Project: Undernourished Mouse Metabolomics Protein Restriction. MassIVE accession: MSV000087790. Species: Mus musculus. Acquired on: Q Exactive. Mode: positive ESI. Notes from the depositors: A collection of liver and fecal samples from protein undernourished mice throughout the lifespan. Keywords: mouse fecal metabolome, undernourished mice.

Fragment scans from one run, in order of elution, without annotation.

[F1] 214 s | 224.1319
mz,intensity
58.066,127
60.082,80
77.040,42
79.055,195
91.056,140
93.071,687
95.050,40
105.046,33
119.051,62
121.067,190
165.057,368
224.131,999

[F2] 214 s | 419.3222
mz,intensity
57.071,474
70.066,79
71.087,999
72.082,234
74.061,69
84.082,51
85.102,545
86.098,221
120.083,51
127.088,59
127.150,70
129.105,42
149.026,885
159.094,51
180.105,63
187.109,46
391.260,41

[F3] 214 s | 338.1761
mz,intensity
56.051,218
58.066,93
70.066,190
72.082,172
74.061,760
74.974,67
84.046,248
84.082,103
86.098,160
100.077,214
101.072,237
103.056,59
110.062,72
110.073,147
120.082,839
145.099,999
166.089,590
173.095,847
237.126,106
296.154,59
296.831,64
298.904,61

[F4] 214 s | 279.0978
mz,intensity
57.071,45
70.066,70
72.082,109
86.098,42
149.026,960
149.077,156
173.054,68
201.049,271
219.060,362
279.097,999

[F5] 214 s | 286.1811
mz,intensity
70.066,999
86.098,162
116.072,278
127.089,234
143.120,111
155.084,235
229.157,56
286.180,125

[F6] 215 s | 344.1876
mz,intensity
70.066,999
72.082,43
84.046,54
84.082,59
86.098,304
88.040,83
116.072,103
125.073,52
185.095,222
201.126,44
213.090,113
229.158,135
258.803,42
309.150,45
344.186,130

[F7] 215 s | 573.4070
mz,intensity
69.071,47
70.066,189
72.082,190
74.061,134
84.046,74
84.082,244
86.098,999
101.072,111
128.109,74
129.104,232
130.088,175
147.115,177
173.131,691
199.183,65
201.126,387
260.201,143
314.212,135
373.286,56
573.406,620

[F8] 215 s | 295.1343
mz,intensity
84.046,69
86.098,68
91.056,188
119.051,146
120.083,240
136.078,999
166.089,104

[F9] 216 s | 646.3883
mz,intensity
69.071,66
70.066,127
72.082,110
84.082,245
86.098,999
110.073,206
129.104,129
130.088,103
141.068,83
147.115,74
159.078,44
164.120,48
173.131,85
187.074,48
201.126,83
209.144,53
237.137,57
260.202,52
646.384,400

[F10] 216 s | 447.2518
mz,intensity
55.055,59
60.045,140
70.066,90
72.082,999
84.046,108
84.082,75
85.030,42
86.098,330
102.056,204
126.057,42
129.104,46
132.104,196
173.131,88
201.126,347
219.137,293
229.121,286
316.155,70

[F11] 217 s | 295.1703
mz,intensity
86.098,63
91.056,202
119.051,149
120.083,97
136.078,999
295.169,89

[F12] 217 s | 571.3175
mz,intensity
70.066,999
72.082,208
84.046,61
86.098,181
102.056,72
129.068,50
133.063,54
197.131,46
213.090,83
215.142,209
230.117,860
243.138,98
329.187,46
